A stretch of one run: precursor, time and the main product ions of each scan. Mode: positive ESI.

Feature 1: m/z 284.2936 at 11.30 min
peaks <- data.frame(mz_values = c(125.018, 136.142, 137.067, 145.016, 146.024, 151.084, 160.160, 165.039, 177.017, 189.148, 200.202, 205.059, 212.145, 224.927, 226.178, 227.199, 228.249, 229.104, 239.237, 242.217, 243.184, 247.148, 248.239, 249.248, 266.131, 267.164, 279.053, 281.019),
  intensity_values = c(5, 5, 9, 4, 6, 6, 3, 4, 3, 8, 4, 4, 5, 5, 6, 5, 6, 17, 5, 4, 9, 10, 44, 36, 100, 88, 5, 9))

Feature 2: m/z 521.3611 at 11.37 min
peaks <- data.frame(mz_values = c(263.166, 280.991, 282.989, 329.143, 341.177, 385.179, 397.202, 451.348, 453.252, 465.325, 503.360, 504.389, 505.091),
  intensity_values = c(4, 3, 4, 10, 5, 12, 8, 3, 100, 3, 18, 3, 11))

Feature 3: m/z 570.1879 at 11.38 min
peaks <- data.frame(mz_values = c(371.050, 372.126, 373.089, 501.361, 502.399, 513.349, 520.234, 521.152, 534.567, 551.460, 552.469, 553.327),
  intensity_values = c(9, 5, 24, 3, 4, 2, 6, 100, 2, 17, 37, 3))

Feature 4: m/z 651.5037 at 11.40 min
peaks <- data.frame(mz_values = c(213.083, 231.110, 344.266, 421.352, 439.322, 520.378, 534.453, 538.410, 552.420, 583.341, 623.571, 633.477),
  intensity_values = c(3, 15, 11, 10, 3, 15, 8, 100, 49, 4, 5, 11))

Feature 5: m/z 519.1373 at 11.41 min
peaks <- data.frame(mz_values = c(109.101, 147.065, 149.044, 221.084, 223.064, 225.042, 281.050, 299.061, 326.964, 341.016, 344.974, 359.026, 407.085, 415.036, 463.144),
  intensity_values = c(3, 22, 31, 11, 5, 3, 100, 36, 20, 13, 13, 5, 3, 14, 8))

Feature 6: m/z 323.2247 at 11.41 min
peaks <- data.frame(mz_values = c(95.117, 109.140, 151.107, 157.045, 170.934, 183.019, 197.219, 203.019, 211.008, 217.066, 221.085, 229.137, 237.141, 239.151, 247.197, 249.235, 263.172, 267.228, 277.203, 279.185, 280.248, 287.168, 295.214, 304.345, 305.181, 306.066, 307.140, 313.817),
  intensity_values = c(4, 3, 4, 2, 2, 2, 4, 5, 3, 4, 3, 4, 3, 7, 3, 7, 8, 6, 5, 3, 3, 7, 7, 8, 100, 3, 3, 2))

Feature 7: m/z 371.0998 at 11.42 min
peaks <- data.frame(mz_values = c(149.044, 247.095, 266.998, 268.978, 281.051, 285.009, 299.063, 315.158, 325.329, 339.038, 355.069),
  intensity_values = c(6, 3, 100, 4, 12, 73, 3, 5, 2, 5, 93))

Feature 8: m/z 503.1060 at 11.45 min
peaks <- data.frame(mz_values = c(147.065, 149.044, 167.055, 221.084, 239.094, 281.050, 299.061, 326.965, 341.017, 344.976, 359.027, 415.035),
  intensity_values = c(53, 68, 4, 28, 5, 100, 37, 38, 27, 21, 10, 45))

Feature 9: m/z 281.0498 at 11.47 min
peaks <- data.frame(mz_values = c(121.116, 136.972, 139.162, 149.188, 151.168, 157.042, 163.194, 171.147, 179.202, 183.056, 193.200, 194.062, 196.193, 197.174, 203.163, 205.099, 210.092, 211.079, 225.090, 235.243, 244.153, 245.159, 246.225, 262.329, 263.174, 264.250, 265.048, 267.043),
  intensity_values = c(4, 3, 2, 5, 4, 2, 4, 7, 7, 6, 2, 3, 3, 3, 3, 3, 6, 2, 25, 2, 2, 23, 11, 5, 100, 23, 6, 6))

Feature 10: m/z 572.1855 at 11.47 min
peaks <- data.frame(mz_values = c(92.124, 138.168, 154.086, 228.801, 239.077, 247.937, 257.102, 357.065, 410.336, 536.430, 536.479, 554.438),
  intensity_values = c(37, 33, 72, 41, 51, 42, 47, 54, 34, 40, 42, 100))

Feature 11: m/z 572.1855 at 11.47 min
peaks <- data.frame(mz_values = c(372.184, 373.093, 374.222, 375.095, 522.249, 523.109, 535.582, 536.587, 537.445, 553.455, 554.443, 555.402),
  intensity_values = c(5, 13, 9, 17, 10, 100, 2, 5, 3, 17, 32, 3))

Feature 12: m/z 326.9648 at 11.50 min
peaks <- data.frame(mz_values = c(99.079, 123.053, 135.076, 161.122, 173.132, 184.858, 189.118, 201.181, 203.190, 205.055, 216.187, 219.193, 233.135, 257.126, 259.201, 265.262, 268.296, 269.139, 270.044, 271.151, 281.263, 284.277, 285.310, 291.320, 297.021, 299.246, 309.296, 314.045),
  intensity_values = c(5, 7, 6, 11, 9, 5, 8, 16, 6, 6, 7, 7, 5, 10, 7, 10, 21, 5, 5, 31, 10, 13, 13, 15, 6, 19, 100, 5))

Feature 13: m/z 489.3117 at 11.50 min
peaks <- data.frame(mz_values = c(377.187, 433.249, 489.312),
  intensity_values = c(7, 100, 79))

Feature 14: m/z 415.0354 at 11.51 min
peaks <- data.frame(mz_values = c(271.203, 273.160, 275.058, 289.160, 290.165, 291.088, 326.942, 328.095, 331.235, 341.310, 345.016, 346.053, 347.225, 355.309, 357.299, 358.319, 359.141, 369.312, 371.312, 378.667, 379.299, 382.404, 383.276, 387.346, 396.283, 397.265, 398.079, 398.994),
  intensity_values = c(3, 4, 35, 4, 9, 24, 66, 3, 6, 4, 17, 3, 24, 7, 5, 7, 79, 4, 4, 5, 10, 3, 3, 4, 95, 100, 5, 5))

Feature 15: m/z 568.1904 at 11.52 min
peaks <- data.frame(mz_values = c(98.946, 144.041, 147.064, 223.063, 237.078, 266.999, 281.050, 285.012, 299.062, 326.966, 341.020, 355.069, 377.723, 415.039, 426.385, 428.180, 441.260, 541.318),
  intensity_values = c(6, 5, 8, 35, 75, 11, 71, 13, 26, 8, 14, 100, 6, 15, 7, 5, 7, 7))

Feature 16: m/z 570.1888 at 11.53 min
peaks <- data.frame(mz_values = c(357.094, 371.087, 372.190, 373.071, 502.383, 505.176, 521.083, 551.474, 552.482),
  intensity_values = c(3, 10, 8, 23, 2, 3, 100, 4, 12))

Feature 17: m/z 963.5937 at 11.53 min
peaks <- data.frame(mz_values = c(283.125, 311.117, 424.294, 451.409, 469.375, 495.282, 513.292, 513.920, 614.443, 632.405, 653.521, 723.433, 760.943, 761.545, 778.939, 779.548, 800.753, 816.523, 834.556, 874.559, 892.548, 918.683, 935.647, 945.648),
  intensity_values = c(9, 14, 15, 11, 6, 6, 92, 3, 26, 16, 3, 3, 3, 28, 3, 21, 3, 4, 3, 27, 100, 3, 47, 39))

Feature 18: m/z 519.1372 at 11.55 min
peaks <- data.frame(mz_values = c(120.127, 135.117, 147.065, 149.044, 163.059, 221.083, 221.275, 223.063, 227.834, 281.050, 299.060, 326.965, 341.016, 344.975, 359.028, 415.036, 419.235, 463.145),
  intensity_values = c(3, 4, 27, 33, 4, 13, 3, 11, 3, 100, 35, 25, 12, 12, 5, 28, 8, 4))

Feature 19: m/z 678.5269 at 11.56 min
peaks <- data.frame(mz_values = c(227.104, 231.153, 232.106, 245.113, 246.212, 344.273, 345.258, 358.263, 359.378, 447.326, 448.331, 466.424, 546.369, 547.454, 551.438, 560.500, 561.520, 564.553, 565.459, 578.438, 579.455, 580.600, 620.486, 642.282, 650.434, 659.604, 660.539, 661.482),
  intensity_values = c(3, 15, 7, 5, 2, 7, 9, 3, 2, 5, 11, 2, 6, 17, 4, 4, 14, 26, 87, 28, 100, 2, 3, 2, 9, 5, 32, 10))

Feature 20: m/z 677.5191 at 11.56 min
peaks <- data.frame(mz_values = c(227.117, 231.105, 245.142, 344.237, 358.234, 433.405, 447.373, 465.398, 546.461, 550.487, 560.440, 564.409, 565.258, 577.856, 578.513, 619.498, 649.469, 658.767, 659.548),
  intensity_values = c(4, 20, 5, 13, 5, 3, 14, 3, 17, 2, 15, 94, 2, 11, 100, 2, 7, 3, 16))

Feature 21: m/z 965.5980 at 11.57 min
peaks <- data.frame(mz_values = c(283.094, 311.111, 312.141, 424.205, 425.247, 451.339, 452.363, 496.302, 513.360, 514.324, 515.316, 614.401, 615.472, 616.459, 633.458, 634.446, 762.586, 763.541, 780.559, 781.522, 875.658, 876.609, 893.743, 894.631, 936.884, 937.682, 946.679, 947.629),
  intensity_values = c(7, 11, 8, 12, 13, 5, 8, 6, 46, 71, 37, 8, 20, 14, 11, 9, 21, 27, 15, 21, 13, 27, 40, 100, 14, 49, 13, 54))

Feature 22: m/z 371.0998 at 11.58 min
peaks <- data.frame(mz_values = c(149.045, 247.096, 251.092, 266.998, 268.980, 281.050, 285.009, 299.061, 315.123, 315.159, 325.329, 339.036, 353.170, 353.247, 355.069),
  intensity_values = c(5, 4, 2, 100, 2, 12, 71, 4, 2, 11, 5, 3, 3, 2, 83))

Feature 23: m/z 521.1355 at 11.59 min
peaks <- data.frame(mz_values = c(281.029, 282.062, 283.064, 299.076, 301.127, 317.253, 327.307, 329.274, 385.352, 397.355, 409.387, 417.147, 421.362, 435.392, 437.363, 451.417, 453.316, 461.536, 464.487, 465.422, 475.369, 477.501, 485.452, 489.475, 502.447, 503.475, 505.070),
  intensity_values = c(20, 7, 27, 6, 6, 3, 2, 4, 5, 8, 3, 3, 3, 4, 2, 4, 94, 3, 3, 9, 3, 2, 7, 5, 11, 64, 100))

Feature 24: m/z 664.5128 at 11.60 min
peaks <- data.frame(mz_values = c(346.322, 410.396, 551.433, 552.366, 564.567, 565.460, 596.447, 606.568, 607.586, 608.456, 628.566, 629.481, 632.547, 636.491, 645.721, 646.566, 647.461),
  intensity_values = c(6, 4, 10, 10, 4, 11, 9, 4, 16, 65, 14, 6, 4, 3, 22, 100, 12))

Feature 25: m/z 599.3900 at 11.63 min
peaks <- data.frame(mz_values = c(219.042, 275.094, 291.096, 297.102, 315.105, 331.103, 333.071, 359.178, 371.182, 373.219, 387.199, 391.148, 399.151, 431.232, 455.262, 457.316, 463.198, 475.201, 513.372, 515.381, 523.365, 529.388, 530.442, 531.301, 563.468, 580.467, 581.413, 582.493),
  intensity_values = c(8, 38, 6, 11, 52, 37, 9, 17, 21, 7, 59, 28, 26, 7, 43, 7, 25, 22, 9, 6, 12, 6, 8, 74, 15, 26, 100, 8))

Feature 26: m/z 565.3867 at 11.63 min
peaks <- data.frame(mz_values = c(357.235, 361.203, 429.272, 441.316, 479.379, 496.525, 497.362, 509.345, 529.482, 533.280, 546.443, 547.385),
  intensity_values = c(2, 3, 4, 5, 3, 2, 32, 2, 2, 100, 5, 20))

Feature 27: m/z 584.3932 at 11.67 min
peaks <- data.frame(mz_values = c(135.055, 243.146, 332.266, 343.239, 365.328, 367.280, 379.200, 380.252, 393.263, 411.232, 417.346, 433.385, 435.410, 443.436, 460.423, 461.330, 479.328, 481.354, 497.598, 499.202, 515.429, 516.378, 547.520, 548.547, 549.434, 565.504, 566.505, 567.383),
  intensity_values = c(6, 10, 6, 7, 5, 8, 11, 6, 25, 54, 10, 6, 11, 5, 6, 42, 33, 10, 8, 100, 12, 21, 5, 12, 16, 41, 87, 88))

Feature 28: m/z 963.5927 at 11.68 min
peaks <- data.frame(mz_values = c(283.095, 311.093, 424.133, 451.362, 469.369, 495.245, 513.286, 514.105, 614.423, 632.407, 653.562, 723.360, 761.461, 779.414, 800.559, 816.655, 874.501, 892.535, 893.327, 918.471, 935.639, 945.605),
  intensity_values = c(8, 15, 18, 10, 5, 7, 91, 3, 26, 16, 3, 3, 31, 25, 2, 4, 29, 100, 2, 3, 45, 37))

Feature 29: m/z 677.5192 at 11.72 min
peaks <- data.frame(mz_values = c(231.131, 344.252, 447.355, 465.329, 546.427, 560.441, 563.851, 564.505, 578.454, 649.506, 659.494),
  intensity_values = c(17, 13, 13, 3, 15, 7, 10, 100, 52, 6, 8))

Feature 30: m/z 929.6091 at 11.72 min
peaks <- data.frame(mz_values = c(203.122, 249.156, 277.095, 390.243, 451.394, 461.299, 469.374, 479.335, 614.473, 632.411, 653.526, 727.523, 744.961, 745.579, 766.654, 800.651, 812.623, 816.616, 840.603, 857.953, 858.625, 859.374, 884.641, 893.744, 901.692, 911.639),
  intensity_values = c(3, 5, 9, 10, 9, 5, 5, 84, 23, 18, 3, 33, 5, 27, 2, 2, 2, 7, 28, 12, 100, 3, 3, 2, 44, 43))

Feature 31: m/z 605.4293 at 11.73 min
peaks <- data.frame(mz_values = c(176.980, 178.005, 329.253, 395.232, 481.318, 525.376, 533.335, 535.444, 537.446, 545.450, 546.796, 547.425, 549.415, 559.510, 563.589, 569.555, 577.519, 586.680, 587.503, 588.420),
  intensity_values = c(8, 4, 3, 3, 3, 3, 3, 2, 7, 3, 10, 100, 6, 3, 2, 8, 2, 24, 79, 17))

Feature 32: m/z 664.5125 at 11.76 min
peaks <- data.frame(mz_values = c(385.326, 386.386, 410.409, 551.477, 552.421, 562.369, 565.528, 595.588, 596.459, 604.559, 606.501, 607.418, 608.424, 611.520, 620.555, 628.580, 629.602, 632.588, 636.484, 645.669, 646.574, 647.511),
  intensity_values = c(5, 3, 3, 6, 11, 3, 6, 4, 9, 3, 4, 10, 75, 3, 3, 12, 7, 3, 5, 14, 100, 15))

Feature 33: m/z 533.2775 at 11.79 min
peaks <- data.frame(mz_values = c(177.016, 273.192, 275.110, 277.193, 329.195, 331.248, 339.272, 343.141, 391.278, 393.318, 395.335, 397.339, 399.222, 407.391, 409.318, 411.255, 447.328, 463.369, 465.290, 475.418, 477.378, 481.348, 487.486, 497.534, 505.420, 514.535, 515.427, 516.337),
  intensity_values = c(6, 3, 9, 3, 3, 5, 3, 5, 2, 2, 2, 9, 10, 4, 17, 4, 6, 11, 100, 3, 7, 3, 2, 5, 2, 11, 52, 4))

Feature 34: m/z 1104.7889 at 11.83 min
peaks <- data.frame(mz_values = c(620.642, 652.684, 684.682, 716.697, 748.773, 762.683, 780.701, 784.672, 798.686, 816.702, 958.802, 972.842, 1014.840, 1036.850, 1040.871, 1068.847, 1072.856, 1086.848),
  intensity_values = c(10, 17, 100, 2, 4, 4, 8, 4, 4, 9, 4, 19, 3, 2, 2, 10, 14, 12))

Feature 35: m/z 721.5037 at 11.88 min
peaks <- data.frame(mz_values = c(425.430, 427.360, 513.298, 517.276, 563.415, 569.335, 580.797, 581.469, 585.411, 597.430, 601.371, 619.396, 635.268, 636.764, 637.403, 653.324, 661.649, 663.561, 665.496, 667.631, 675.659, 677.711, 685.596, 693.587, 702.839, 703.594, 704.696),
  intensity_values = c(2, 3, 3, 2, 2, 3, 2, 7, 4, 4, 2, 16, 4, 3, 4, 34, 5, 6, 9, 3, 5, 3, 15, 3, 26, 100, 6))

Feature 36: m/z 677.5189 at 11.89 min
peaks <- data.frame(mz_values = c(213.092, 231.105, 344.212, 447.354, 546.446, 560.451, 564.375, 565.011, 578.402, 649.584, 658.737, 659.565),
  intensity_values = c(3, 16, 13, 12, 20, 3, 100, 3, 17, 3, 3, 16))

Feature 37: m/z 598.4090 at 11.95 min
peaks <- data.frame(mz_values = c(135.061, 243.162, 332.259, 375.194, 393.223, 399.368, 411.190, 417.324, 435.396, 443.273, 447.183, 461.225, 479.261, 495.446, 513.233, 528.436, 530.400, 537.416, 538.482, 552.455, 556.462, 562.536, 563.382, 569.468, 570.409, 579.428, 580.471, 581.396),
  intensity_values = c(4, 3, 3, 2, 17, 3, 32, 4, 9, 9, 5, 22, 13, 3, 100, 3, 3, 4, 2, 5, 2, 4, 8, 3, 5, 16, 64, 78))

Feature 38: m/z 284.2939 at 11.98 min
peaks <- data.frame(mz_values = c(88.063, 102.137, 114.072, 120.986, 125.023, 130.076, 137.000, 152.192, 153.194, 160.958, 163.948, 165.126, 176.157, 179.074, 191.071, 193.159, 195.163, 196.058, 199.080, 200.233, 228.200, 229.157, 239.140, 248.280, 249.100, 257.223, 266.175, 267.122),
  intensity_values = c(12, 17, 3, 7, 3, 5, 6, 3, 11, 3, 5, 13, 6, 8, 4, 5, 5, 6, 7, 6, 10, 11, 3, 21, 24, 5, 60, 100))

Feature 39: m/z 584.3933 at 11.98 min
peaks <- data.frame(mz_values = c(135.058, 191.046, 343.183, 375.323, 379.217, 380.219, 393.180, 411.217, 415.336, 417.315, 433.385, 435.341, 443.318, 460.292, 461.290, 479.284, 481.347, 497.588, 499.201, 515.381, 516.435, 523.349, 547.587, 548.502, 549.383, 565.508, 566.570, 567.384),
  intensity_values = c(3, 6, 4, 3, 11, 5, 36, 30, 3, 10, 4, 12, 12, 3, 47, 25, 4, 3, 79, 4, 10, 11, 4, 6, 12, 28, 66, 100))

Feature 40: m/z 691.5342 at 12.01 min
peaks <- data.frame(mz_values = c(227.155, 245.175, 358.291, 447.422, 465.367, 550.526, 560.484, 578.458, 579.100, 663.580, 672.750, 673.613),
  intensity_values = c(2, 12, 8, 8, 2, 2, 13, 100, 3, 4, 2, 10))

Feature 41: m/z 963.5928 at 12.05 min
peaks <- data.frame(mz_values = c(283.094, 311.092, 424.234, 451.352, 467.302, 469.362, 495.273, 513.274, 540.388, 614.430, 632.380, 653.437, 703.481, 723.385, 761.470, 779.431, 800.560, 816.561, 834.694, 846.633, 850.612, 874.531, 892.508, 893.509, 918.672, 935.611, 944.607, 945.662),
  intensity_values = c(9, 17, 19, 11, 2, 7, 8, 100, 2, 26, 21, 3, 3, 3, 32, 30, 3, 4, 4, 2, 3, 30, 84, 2, 4, 59, 2, 30))

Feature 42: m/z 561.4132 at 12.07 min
peaks <- data.frame(mz_values = c(144.960, 177.005, 195.005, 493.329, 542.559, 543.442),
  intensity_values = c(12, 100, 2, 3, 3, 20))

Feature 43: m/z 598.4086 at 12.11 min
peaks <- data.frame(mz_values = c(243.109, 343.215, 367.420, 393.221, 405.329, 411.206, 435.333, 443.333, 445.301, 447.116, 461.199, 469.379, 479.402, 495.233, 513.264, 514.286, 528.350, 530.465, 537.494, 552.552, 554.354, 556.424, 562.486, 563.449, 570.514, 579.506, 580.499, 581.381),
  intensity_values = c(3, 3, 2, 9, 2, 23, 5, 3, 2, 6, 11, 3, 11, 6, 100, 4, 3, 3, 4, 3, 2, 2, 7, 6, 5, 12, 64, 54))

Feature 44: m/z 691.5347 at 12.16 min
peaks <- data.frame(mz_values = c(227.087, 245.139, 358.237, 447.341, 465.344, 560.430, 578.409, 663.512, 673.431),
  intensity_values = c(3, 13, 9, 8, 2, 13, 100, 3, 5))

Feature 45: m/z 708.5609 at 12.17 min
peaks <- data.frame(mz_values = c(346.241, 352.286, 546.434, 568.191, 606.443, 639.370, 640.340, 649.882, 650.557, 652.379, 654.607, 662.588, 663.492, 672.538, 673.596, 676.487, 680.305, 689.863, 690.623, 691.551, 708.564),
  intensity_values = c(4, 2, 2, 4, 3, 4, 13, 2, 4, 4, 2, 2, 7, 11, 4, 3, 3, 15, 100, 15, 42))

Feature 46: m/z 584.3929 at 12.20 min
peaks <- data.frame(mz_values = c(135.146, 295.209, 332.274, 343.232, 349.333, 367.233, 375.249, 393.295, 411.229, 415.418, 417.457, 431.277, 433.285, 435.367, 443.410, 461.285, 479.339, 481.330, 487.420, 499.281, 502.549, 516.492, 523.340, 548.638, 549.396, 565.636, 566.685, 567.439),
  intensity_values = c(6, 4, 9, 12, 4, 5, 3, 26, 46, 3, 10, 6, 6, 8, 12, 42, 30, 13, 4, 92, 5, 9, 9, 6, 16, 18, 54, 100))

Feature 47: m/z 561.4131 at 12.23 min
peaks <- data.frame(mz_values = c(144.955, 176.997, 493.334, 499.438, 517.510, 525.326, 542.682, 543.423),
  intensity_values = c(10, 100, 6, 3, 3, 3, 5, 28))

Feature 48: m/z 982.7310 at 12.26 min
peaks <- data.frame(mz_values = c(704.323, 744.678, 780.718, 834.694, 882.919, 886.616, 893.946, 896.549, 911.484, 913.597, 914.650, 919.105, 919.785, 924.218, 924.902, 928.736, 929.762, 933.278, 938.745, 939.638, 946.791, 947.663, 950.620, 951.502, 963.983, 964.704, 965.689, 973.576),
  intensity_values = c(5, 3, 3, 3, 3, 3, 3, 2, 6, 4, 7, 2, 3, 3, 3, 4, 4, 4, 5, 4, 18, 14, 9, 5, 17, 100, 23, 3))

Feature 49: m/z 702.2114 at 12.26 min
peaks <- data.frame(mz_values = c(95.084, 132.101, 149.131, 153.816, 164.093, 166.072, 184.073, 201.172, 213.167, 226.177, 227.175, 239.824, 253.230, 268.897, 287.328, 355.299, 377.298, 384.326, 385.331, 398.956, 401.352, 440.201, 628.053, 650.767, 683.501, 683.565),
  intensity_values = c(7, 9, 5, 5, 53, 18, 6, 4, 6, 5, 6, 4, 5, 4, 4, 7, 5, 100, 8, 4, 22, 6, 5, 5, 8, 6))

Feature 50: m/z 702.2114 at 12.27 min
peaks <- data.frame(mz_values = c(206.950, 222.974, 281.037, 297.040, 314.852, 355.046, 371.040, 429.068, 445.112, 519.116, 561.464, 633.418, 634.398, 639.595, 641.460, 651.315, 656.565, 665.632, 666.864, 683.607, 684.587, 685.518),
  intensity_values = c(2, 6, 3, 5, 2, 10, 17, 22, 33, 4, 3, 4, 3, 2, 2, 2, 2, 51, 54, 100, 68, 3))

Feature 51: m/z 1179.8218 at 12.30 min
peaks <- data.frame(mz_values = c(481.427, 545.540, 615.359, 626.657, 657.143, 687.688, 812.931, 871.586, 921.872, 942.633, 991.923, 1041.802, 1066.797, 1085.862, 1087.701, 1094.883, 1111.472, 1119.744, 1121.884, 1127.206, 1133.876, 1135.985, 1144.063, 1144.886, 1147.725, 1161.844, 1162.922, 1179.839),
  intensity_values = c(3, 4, 5, 3, 3, 5, 5, 5, 3, 4, 5, 4, 5, 4, 3, 3, 6, 6, 8, 6, 3, 8, 4, 3, 5, 64, 7, 100))

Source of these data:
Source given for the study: soil microbial community
MS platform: LTQ Orbitrap Velos Pro
Preparation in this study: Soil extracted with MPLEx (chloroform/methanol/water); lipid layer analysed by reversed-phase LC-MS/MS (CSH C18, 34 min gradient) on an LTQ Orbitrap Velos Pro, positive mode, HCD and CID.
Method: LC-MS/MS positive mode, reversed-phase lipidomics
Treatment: dry soil, no rewetting
Time: 0 min after wet-up
Material: arid grassland soil
Data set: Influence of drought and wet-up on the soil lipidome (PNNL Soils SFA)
